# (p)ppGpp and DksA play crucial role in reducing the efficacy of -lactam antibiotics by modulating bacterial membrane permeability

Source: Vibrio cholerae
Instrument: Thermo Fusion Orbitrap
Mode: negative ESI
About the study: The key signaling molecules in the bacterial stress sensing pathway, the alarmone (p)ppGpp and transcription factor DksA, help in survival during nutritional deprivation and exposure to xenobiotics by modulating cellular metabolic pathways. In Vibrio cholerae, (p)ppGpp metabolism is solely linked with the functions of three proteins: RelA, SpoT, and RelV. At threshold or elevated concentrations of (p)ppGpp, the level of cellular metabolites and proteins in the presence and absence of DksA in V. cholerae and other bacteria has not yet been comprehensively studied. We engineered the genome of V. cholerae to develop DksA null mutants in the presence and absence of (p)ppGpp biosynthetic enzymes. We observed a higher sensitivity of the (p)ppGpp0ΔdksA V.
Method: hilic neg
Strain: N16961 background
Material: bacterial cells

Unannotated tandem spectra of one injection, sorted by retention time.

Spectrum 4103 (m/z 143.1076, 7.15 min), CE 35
[59.014,100].

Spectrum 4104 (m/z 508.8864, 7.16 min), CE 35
[156.990,100]  [59.014,87]  [158.988,20]  [384.707,9]  [467.078,8]  [136.942,8]  [310.312,8]  [62.887,8]  [219.746,8]  [84.003,7]  [259.318,7].

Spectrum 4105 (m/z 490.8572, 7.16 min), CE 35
[59.014,100]  [156.990,74]  [294.902,45]  [141.017,24]  [332.879,3]  [365.930,3]  [331.370,2]  [411.969,2]  [69.961,2].

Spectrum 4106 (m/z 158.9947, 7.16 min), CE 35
[59.014,100]  [61.018,6]  [60.017,2].

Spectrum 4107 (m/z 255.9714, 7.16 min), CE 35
[59.014,100]  [60.017,26]  [156.990,3]  [157.994,2].

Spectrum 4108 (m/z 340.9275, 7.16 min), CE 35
[59.014,100]  [142.975,36]  [156.990,16]  [141.016,8]  [144.973,7]  [158.988,6]  [60.993,5]  [114.980,3]  [100.964,3]  [116.085,3]  [172.107,2]  [250.968,2].

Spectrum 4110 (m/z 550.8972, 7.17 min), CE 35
[156.990,100]  [59.014,58]  [254.967,5]  [310.934,4]  [158.988,4]  [157.994,2].

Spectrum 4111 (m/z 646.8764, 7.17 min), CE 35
[156.990,100]  [59.014,58]  [352.945,10]  [254.967,8]  [254.883,8]  [616.677,5]  [52.010,5]  [318.373,5]  [200.946,5]  [463.057,5].

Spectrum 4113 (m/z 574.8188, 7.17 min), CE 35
[59.014,100]  [141.017,79]  [156.990,55]  [278.929,36]  [334.895,33]  [376.905,22]  [142.975,19]  [236.918,15]  [378.905,13]  [280.886,12]  [355.829,11]  [517.458,11]  [266.998,10]  [410.496,10]  [355.955,10].

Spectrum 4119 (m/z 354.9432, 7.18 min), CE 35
[59.014,100]  [156.990,31]  [114.980,7]  [158.989,5]  [60.993,2].

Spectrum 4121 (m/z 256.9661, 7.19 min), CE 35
[59.014,100]  [158.988,3]  [156.990,3]  [61.018,2].

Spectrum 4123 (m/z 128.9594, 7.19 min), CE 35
[59.013,100]  [60.017,65]  [61.018,42]  [57.034,37]  [58.920,26]  [66.950,26].

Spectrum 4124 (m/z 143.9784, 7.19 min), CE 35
[59.013,100]  [60.017,19]  [61.018,18]  [61.988,16].

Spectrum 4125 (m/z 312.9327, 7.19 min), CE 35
[116.972,100]  [59.013,99]  [253.217,53]  [116.978,19].

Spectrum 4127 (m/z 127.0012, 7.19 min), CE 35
[59.014,100].

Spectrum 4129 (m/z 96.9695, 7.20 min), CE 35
[78.959,100]  [64.380,3]  [76.288,3]  [76.065,3]  [70.670,3]  [88.644,2]  [86.307,2]  [84.979,2]  [75.812,2]  [58.144,2].

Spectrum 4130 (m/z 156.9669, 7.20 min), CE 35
[59.014,100].

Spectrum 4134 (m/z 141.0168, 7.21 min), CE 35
[59.014,100].

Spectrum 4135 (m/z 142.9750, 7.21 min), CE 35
[59.014,100]  [60.017,24]  [61.018,19]  [99.006,3].

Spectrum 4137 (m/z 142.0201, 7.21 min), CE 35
[59.014,100]  [60.017,21].

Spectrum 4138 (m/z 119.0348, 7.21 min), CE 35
[59.014,100].

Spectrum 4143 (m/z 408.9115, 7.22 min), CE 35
[59.014,100]  [203.190,98]  [256.094,98]  [388.119,96]  [70.985,93]  [222.060,93]  [124.852,91]  [291.210,89]  [104.884,88]  [101.120,87]  [303.271,84]  [109.903,81]  [74.983,80].

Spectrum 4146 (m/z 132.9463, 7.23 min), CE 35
[59.013,100]  [130.963,81]  [115.003,77]  [66.949,73]  [87.110,72].

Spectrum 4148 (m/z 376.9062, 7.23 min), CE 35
[141.016,100]  [59.013,86]  [127.001,27]  [78.923,13]  [360.279,12]  [128.138,12]  [188.228,11].

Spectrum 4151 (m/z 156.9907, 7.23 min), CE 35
[59.014,100].

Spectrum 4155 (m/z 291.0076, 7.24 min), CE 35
[59.014,100]  [127.001,75]  [141.016,36].

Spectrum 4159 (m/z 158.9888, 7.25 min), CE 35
[59.014,100]  [61.018,6]  [60.017,3]  [94.114,2].

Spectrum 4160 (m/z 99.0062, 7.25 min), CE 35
[59.014,100].

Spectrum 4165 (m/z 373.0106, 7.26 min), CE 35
[127.001,100]  [141.016,78]  [59.014,65]  [209.004,5].

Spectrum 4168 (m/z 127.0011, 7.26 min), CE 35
[59.014,100].

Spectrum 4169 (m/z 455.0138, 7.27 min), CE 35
[141.016,100]  [127.001,97]  [59.014,48]  [209.004,12]  [223.020,8]  [291.007,6]  [305.022,2].

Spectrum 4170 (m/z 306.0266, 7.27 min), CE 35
[59.014,100]  [141.017,48]  [142.020,27]  [60.017,22].

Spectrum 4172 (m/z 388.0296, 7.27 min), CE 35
[141.017,100]  [59.014,75]  [142.020,36]  [60.017,11]  [223.020,3]  [143.021,3]  [224.023,2]  [127.001,2].

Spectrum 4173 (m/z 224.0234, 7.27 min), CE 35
[59.014,100]  [60.017,34]  [142.020,13]  [141.016,11].

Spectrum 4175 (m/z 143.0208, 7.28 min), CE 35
[59.014,100]  [61.018,40]  [60.017,21]  [99.006,6]  [60.993,2].

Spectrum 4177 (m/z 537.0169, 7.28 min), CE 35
[141.016,100]  [127.001,77]  [59.014,28]  [291.007,21]  [209.004,16]  [223.020,13]  [305.023,10]  [373.009,3].

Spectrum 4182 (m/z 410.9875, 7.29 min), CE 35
[246.981,100]  [141.016,68]  [59.014,44]  [328.984,13]  [164.978,4]  [182.988,3]  [247.984,3].

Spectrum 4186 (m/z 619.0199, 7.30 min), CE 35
[141.016,100]  [127.001,63]  [291.007,26]  [59.014,25]  [305.023,18]  [223.020,14]  [209.004,13]  [373.010,9]  [387.026,4].

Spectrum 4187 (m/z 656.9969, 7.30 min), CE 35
[246.981,100]  [328.984,68]  [141.016,52]  [410.987,50]  [59.014,19]  [270.942,7]  [352.945,6]  [434.948,5]  [492.989,2]  [164.978,2].

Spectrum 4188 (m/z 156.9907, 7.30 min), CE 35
[59.014,100].
